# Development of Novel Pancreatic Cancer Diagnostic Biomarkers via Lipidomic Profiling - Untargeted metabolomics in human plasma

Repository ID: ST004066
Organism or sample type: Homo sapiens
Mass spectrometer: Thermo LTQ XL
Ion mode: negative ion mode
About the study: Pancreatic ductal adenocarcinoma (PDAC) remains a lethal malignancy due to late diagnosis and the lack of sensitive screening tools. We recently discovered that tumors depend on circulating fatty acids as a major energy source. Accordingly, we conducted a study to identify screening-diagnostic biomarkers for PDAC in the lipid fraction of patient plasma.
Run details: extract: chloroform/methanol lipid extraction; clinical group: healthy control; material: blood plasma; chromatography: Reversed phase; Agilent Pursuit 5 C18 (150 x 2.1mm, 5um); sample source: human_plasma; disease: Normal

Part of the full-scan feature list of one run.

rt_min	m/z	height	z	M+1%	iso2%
6.95	201.113	2.6e4	-	-	-
6.97	201.149	6.3e4	-	-	-
6.97	383.351	2.9e4	-	-	-
6.97	355.320	2.5e4	-	-	-
6.98	229.180	6.7e4	-	-	-
7.00	215.160	4.8e4	-	-	-
7.08	201.149	6.2e4	-	-	-
7.08	102.957	2.5e4	-	-	-
7.22	145.087	4.0e4	-	-	-
7.23	187.133	6.7e4	-	-	-
7.23	159.102	4.0e4	-	-	-
7.23	131.071	2.2e4	-	-	-
7.36	824.541	5.4e4	1	44	-
7.36	215.164	3.4e4	-	-	-
7.38	138.019	2.6e4	-	-	-
7.42	180.972	1.6e4	-	-	-
7.47	826.555	2.2e4	-	-	-
7.49	800.540	1.7e4	-	-	-
7.53	233.154	7.8e3	-	-	-
7.56	747.562	2.4e5	1	43	10
7.57	737.533	1.2e4	-	-	-
7.61	313.274	9.5e3	-	-	-
7.67	850.557	7.6e4	1	47	13
7.72	762.504	1.4e4	-	-	-
7.73	773.577	1.6e4	-	-	-
7.73	327.289	9.1e3	-	-	-
7.76	776.541	2.3e4	-	-	-
7.84	826.556	1.0e5	1	47	13
7.91	852.571	1.2e4	-	-	-
7.97	802.555	1.4e5	1	49	13
8.13	250.144	1.1e5	-	-	-
8.17	215.164	2.3e4	-	-	-
8.18	229.180	3.0e4	-	-	-
8.20	187.129	4.0e4	-	-	-
8.20	187.097	1.9e4	-	-	-
8.21	173.118	6.4e4	-	-	-
8.21	201.149	3.4e4	-	-	-
8.21	145.086	2.8e4	-	-	-
8.21	159.102	2.7e4	-	-	-
8.21	257.211	2.6e4	-	-	-
